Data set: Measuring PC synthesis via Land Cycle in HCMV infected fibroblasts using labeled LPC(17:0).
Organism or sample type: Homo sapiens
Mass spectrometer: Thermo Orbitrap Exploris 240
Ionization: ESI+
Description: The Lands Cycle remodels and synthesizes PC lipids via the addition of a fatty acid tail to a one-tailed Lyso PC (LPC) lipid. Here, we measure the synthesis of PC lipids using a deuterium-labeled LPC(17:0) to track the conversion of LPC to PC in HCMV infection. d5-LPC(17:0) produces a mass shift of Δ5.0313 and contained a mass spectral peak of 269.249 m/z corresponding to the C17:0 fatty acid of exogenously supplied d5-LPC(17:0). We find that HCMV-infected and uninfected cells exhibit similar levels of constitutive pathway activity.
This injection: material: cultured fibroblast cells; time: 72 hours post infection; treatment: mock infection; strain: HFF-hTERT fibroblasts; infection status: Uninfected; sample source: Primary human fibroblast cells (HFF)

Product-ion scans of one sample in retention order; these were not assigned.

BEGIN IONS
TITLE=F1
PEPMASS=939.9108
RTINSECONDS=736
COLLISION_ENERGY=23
102.128 999
132.964 21
149.936 22
210.072 21
322.321 18
531.054 19
576.507 42
601.518 45
602.525 72
628.538 61
642.555 54
653.553 23
654.554 84
855.742 56
END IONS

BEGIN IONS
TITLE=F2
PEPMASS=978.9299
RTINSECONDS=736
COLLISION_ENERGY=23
102.128 999
103.131 110
136.909 33
337.835 34
431.748 30
580.016 34
643.617 31
893.757 52
894.760 75
END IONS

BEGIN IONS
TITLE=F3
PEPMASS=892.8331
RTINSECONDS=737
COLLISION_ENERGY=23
104.079 153
108.990 154
206.841 152
248.279 165
405.100 145
528.057 146
580.535 342
582.551 288
591.007 149
591.525 148
593.542 251
594.552 586
595.554 159
596.568 161
597.489 217
605.545 452
606.550 636
607.556 437
608.565 999
703.276 157
739.893 177
END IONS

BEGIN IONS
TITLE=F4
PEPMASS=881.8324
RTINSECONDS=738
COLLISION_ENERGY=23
568.534 104
577.518 72
582.550 999
583.554 29
594.550 877
595.555 34
596.565 793
599.501 193
608.565 99
610.580 37
611.500 27
625.517 81
END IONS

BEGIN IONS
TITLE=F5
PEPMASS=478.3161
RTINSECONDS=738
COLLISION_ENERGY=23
55.342 498
68.297 498
93.395 599
107.230 587
146.995 529
202.089 999
END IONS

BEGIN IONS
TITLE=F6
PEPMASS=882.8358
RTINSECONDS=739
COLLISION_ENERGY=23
568.533 50
569.538 94
578.520 58
582.549 552
583.553 999
594.549 537
595.553 966
596.565 399
597.569 971
599.501 60
600.503 184
609.569 127
611.584 48
626.521 88
END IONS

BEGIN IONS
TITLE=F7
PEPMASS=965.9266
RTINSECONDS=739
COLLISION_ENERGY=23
102.128 999
103.131 16
259.242 18
277.881 11
325.070 12
348.838 10
552.741 10
569.506 12
580.839 10
863.605 11
881.759 36
925.767 11
END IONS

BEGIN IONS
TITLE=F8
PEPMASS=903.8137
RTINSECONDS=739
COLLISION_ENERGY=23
202.066 76
225.847 57
269.014 53
274.030 63
432.437 53
594.548 65
602.519 152
603.532 617
604.537 999
605.544 126
623.083 59
623.499 102
END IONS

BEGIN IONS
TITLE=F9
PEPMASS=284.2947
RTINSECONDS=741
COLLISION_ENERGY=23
284.295 999
END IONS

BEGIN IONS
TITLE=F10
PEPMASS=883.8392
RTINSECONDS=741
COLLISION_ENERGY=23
570.541 69
582.548 179
583.553 623
584.556 591
594.549 215
595.553 671
596.558 999
597.569 598
598.572 713
600.505 137
601.507 117
610.570 62
611.578 66
627.524 120
END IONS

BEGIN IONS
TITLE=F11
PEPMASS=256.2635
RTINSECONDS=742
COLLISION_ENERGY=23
256.186 7
256.263 999
END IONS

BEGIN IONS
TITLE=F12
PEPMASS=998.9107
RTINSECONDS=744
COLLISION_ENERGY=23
142.091 866
157.855 820
165.984 829
331.765 837
625.352 954
903.301 999
END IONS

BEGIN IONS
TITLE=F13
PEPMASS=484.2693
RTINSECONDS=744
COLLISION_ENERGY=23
89.060 79
121.942 76
125.090 69
133.086 159
139.008 71
177.112 109
186.935 72
209.118 99
238.199 72
399.179 172
467.357 190
484.276 999
END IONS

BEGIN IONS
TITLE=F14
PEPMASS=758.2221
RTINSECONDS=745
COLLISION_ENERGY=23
122.140 45
149.045 129
167.056 88
184.073 55
221.084 189
225.043 88
239.096 173
281.051 322
285.009 57
295.104 147
299.062 999
300.062 43
341.019 135
355.070 540
355.096 59
359.028 309
394.326 38
415.037 437
429.088 667
469.426 38
475.006 47
486.414 38
498.186 39
503.107 532
504.106 43
506.924 42
704.057 43
758.223 77
END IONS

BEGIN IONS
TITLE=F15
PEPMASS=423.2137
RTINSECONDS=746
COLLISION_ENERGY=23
68.036 14
89.060 24
128.070 15
148.160 14
162.978 13
348.424 13
423.214 999
END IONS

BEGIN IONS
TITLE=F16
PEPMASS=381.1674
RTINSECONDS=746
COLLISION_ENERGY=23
380.352 22
381.167 999
381.298 68
381.356 21
END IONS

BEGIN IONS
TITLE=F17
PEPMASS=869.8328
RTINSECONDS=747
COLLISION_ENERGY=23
568.535 26
570.550 132
582.550 999
583.553 52
584.566 323
585.570 10
596.565 156
599.500 34
601.515 10
613.517 12
END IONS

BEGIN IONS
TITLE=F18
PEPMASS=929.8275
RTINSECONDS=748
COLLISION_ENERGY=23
116.899 676
293.050 720
303.999 590
454.101 701
484.406 759
630.556 999
632.566 858
845.820 782
856.335 699
END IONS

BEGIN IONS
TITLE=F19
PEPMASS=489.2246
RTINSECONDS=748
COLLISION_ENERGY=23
74.065 11
128.167 10
148.835 14
218.046 13
290.042 12
338.809 15
377.189 15
433.251 17
489.225 999
END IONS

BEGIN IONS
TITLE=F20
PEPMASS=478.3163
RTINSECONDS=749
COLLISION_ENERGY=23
53.246 723
54.305 999
55.356 756
60.130 844
60.810 759
62.557 796
63.191 782
63.809 827
65.427 772
96.566 848
108.408 859
155.965 783
190.098 780
205.628 784
226.851 793
END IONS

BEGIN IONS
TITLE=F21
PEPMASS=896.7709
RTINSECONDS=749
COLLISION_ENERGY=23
178.903 26
263.236 28
508.359 26
582.548 36
583.553 69
596.566 154
597.488 117
597.568 231
599.503 999
600.508 60
601.518 118
608.566 98
609.570 144
610.583 36
611.583 64
623.584 39
807.095 30
879.740 33
896.776 849
END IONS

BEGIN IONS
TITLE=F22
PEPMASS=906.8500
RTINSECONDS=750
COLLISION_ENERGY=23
102.128 485
210.771 217
250.291 191
355.071 670
429.088 461
596.567 462
601.377 188
603.532 357
605.544 433
606.547 524
607.555 669
608.566 378
613.228 213
620.567 351
622.579 315
623.496 227
625.516 999
756.802 178
864.661 196
END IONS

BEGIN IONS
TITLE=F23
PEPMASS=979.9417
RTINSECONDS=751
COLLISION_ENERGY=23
102.128 999
278.222 19
291.746 18
314.173 20
323.767 19
494.441 21
554.470 23
629.379 23
END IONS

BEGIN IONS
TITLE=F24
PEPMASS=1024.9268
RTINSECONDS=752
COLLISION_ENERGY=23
125.600 904
172.774 748
175.496 935
178.690 796
374.610 832
895.769 999
END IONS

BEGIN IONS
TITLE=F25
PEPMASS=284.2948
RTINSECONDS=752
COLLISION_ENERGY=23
284.295 999
END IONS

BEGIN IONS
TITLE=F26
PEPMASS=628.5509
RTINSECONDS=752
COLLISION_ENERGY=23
92.642 803
103.875 763
111.520 812
246.571 787
491.664 999
521.931 825
END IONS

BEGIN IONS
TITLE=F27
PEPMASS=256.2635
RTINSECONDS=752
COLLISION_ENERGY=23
256.263 999
END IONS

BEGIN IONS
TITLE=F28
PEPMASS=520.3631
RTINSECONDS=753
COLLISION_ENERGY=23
175.894 970
193.099 850
199.823 828
300.062 999
365.739 958
406.078 975
513.132 970
END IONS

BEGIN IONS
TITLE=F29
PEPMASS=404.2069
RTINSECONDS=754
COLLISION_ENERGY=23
73.042 904
185.827 889
332.745 970
404.206 999
END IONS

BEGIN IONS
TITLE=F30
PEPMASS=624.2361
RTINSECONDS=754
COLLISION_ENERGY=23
65.937 447
98.014 475
98.034 479
295.104 999
322.279 576
412.404 609
END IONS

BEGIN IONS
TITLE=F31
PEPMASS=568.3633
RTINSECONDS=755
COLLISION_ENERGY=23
137.110 894
138.153 764
201.069 880
201.883 849
456.428 841
483.273 999
END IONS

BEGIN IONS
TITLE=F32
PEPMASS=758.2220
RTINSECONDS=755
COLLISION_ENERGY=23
89.997 41
149.045 110
167.056 80
184.074 71
214.124 33
221.085 153
225.043 110
239.095 222
260.889 38
281.051 324
295.103 93
299.062 999
341.019 107
355.070 476
359.029 375
359.055 47
369.123 61
415.036 425
429.088 458
503.107 568
567.544 38
758.220 98
END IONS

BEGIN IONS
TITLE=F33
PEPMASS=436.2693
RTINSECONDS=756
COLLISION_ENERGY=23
52.480 759
58.805 719
60.065 699
62.258 705
62.398 727
69.471 999
78.262 793
99.251 769
155.064 760
202.175 682
END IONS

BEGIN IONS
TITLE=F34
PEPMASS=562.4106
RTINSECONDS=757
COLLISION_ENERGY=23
76.067 812
78.038 876
85.867 950
97.857 804
142.848 911
203.071 824
356.774 917
394.947 928
395.361 999
END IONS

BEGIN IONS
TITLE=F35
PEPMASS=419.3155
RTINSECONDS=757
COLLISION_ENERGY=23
180.052 591
202.066 999
363.174 691
END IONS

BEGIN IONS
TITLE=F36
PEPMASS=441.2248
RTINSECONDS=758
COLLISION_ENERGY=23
56.909 6
88.966 7
104.073 6
441.224 999
END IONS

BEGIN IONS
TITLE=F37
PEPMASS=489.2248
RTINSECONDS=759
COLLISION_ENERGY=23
122.884 12
190.953 13
234.081 11
268.769 11
418.994 14
433.249 21
489.225 999
END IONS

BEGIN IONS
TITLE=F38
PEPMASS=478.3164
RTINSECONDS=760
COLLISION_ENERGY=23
102.025 902
166.945 999
213.920 853
269.052 935
435.989 965
END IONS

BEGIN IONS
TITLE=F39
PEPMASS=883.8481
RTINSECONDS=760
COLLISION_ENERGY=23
570.549 60
577.517 28
582.550 75
584.565 367
596.565 999
597.570 43
598.580 51
599.498 74
601.514 56
610.580 68
613.516 60
627.530 63
END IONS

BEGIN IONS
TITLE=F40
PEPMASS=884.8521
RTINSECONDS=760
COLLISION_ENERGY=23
571.552 56
583.554 46
584.566 200
585.569 356
596.566 433
597.569 999
598.575 48
599.585 56
600.505 63
602.520 79
606.550 36
611.584 64
614.519 72
627.533 38
628.535 56
END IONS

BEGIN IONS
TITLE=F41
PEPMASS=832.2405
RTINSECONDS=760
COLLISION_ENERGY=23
133.007 72
151.196 73
170.062 74
221.085 125
239.095 219
281.051 135
299.062 304
355.070 999
415.038 191
429.090 211
503.107 119
585.244 78
END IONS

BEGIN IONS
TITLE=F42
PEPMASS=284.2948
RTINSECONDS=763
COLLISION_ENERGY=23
284.295 999
END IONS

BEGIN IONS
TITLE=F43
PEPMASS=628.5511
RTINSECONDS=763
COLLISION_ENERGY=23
176.928 834
409.311 815
415.253 898
458.448 999
620.871 961
END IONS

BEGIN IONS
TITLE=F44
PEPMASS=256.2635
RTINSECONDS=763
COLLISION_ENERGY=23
256.187 7
256.263 999
END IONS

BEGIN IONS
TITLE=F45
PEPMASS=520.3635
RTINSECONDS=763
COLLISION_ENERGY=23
56.419 798
61.612 785
70.594 826
89.660 795
101.673 718
101.720 834
141.235 903
148.783 816
156.416 913
327.102 878
351.986 995
476.817 999
END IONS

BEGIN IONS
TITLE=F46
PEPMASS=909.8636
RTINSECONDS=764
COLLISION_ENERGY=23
102.128 98
497.125 72
568.530 89
582.549 239
596.565 794
605.549 126
608.567 65
610.580 747
622.581 999
624.598 350
625.516 213
627.533 296
636.593 145
638.613 70
END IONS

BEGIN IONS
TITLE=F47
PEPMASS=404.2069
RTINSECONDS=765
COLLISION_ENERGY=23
99.316 999
102.698 981
150.025 789
213.374 959
241.310 934
END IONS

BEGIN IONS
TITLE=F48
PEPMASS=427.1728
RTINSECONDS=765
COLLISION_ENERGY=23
80.037 18
81.070 29
132.128 19
420.013 20
427.172 999
END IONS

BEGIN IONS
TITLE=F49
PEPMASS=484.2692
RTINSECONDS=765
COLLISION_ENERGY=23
107.967 88
133.086 107
202.089 121
399.178 219
413.669 66
467.357 136
484.275 999
END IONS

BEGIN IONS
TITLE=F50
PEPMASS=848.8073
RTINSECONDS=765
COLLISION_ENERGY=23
144.136 104
151.869 101
238.203 89
254.772 90
385.140 102
399.667 109
549.488 356
551.502 263
563.542 636
573.830 102
575.500 999
577.518 224
745.961 120
END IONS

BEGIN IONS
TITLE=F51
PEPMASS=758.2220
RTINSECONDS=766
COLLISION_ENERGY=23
93.915 43
95.942 39
129.042 41
149.045 60
167.056 61
184.073 71
221.085 182
225.044 106
239.095 211
240.281 44
281.051 315
281.782 44
295.104 109
299.062 999
300.062 46
341.018 92
355.070 396
359.029 417
415.036 449
429.089 751
463.929 44
475.004 55
503.108 680
689.190 42
758.222 74
END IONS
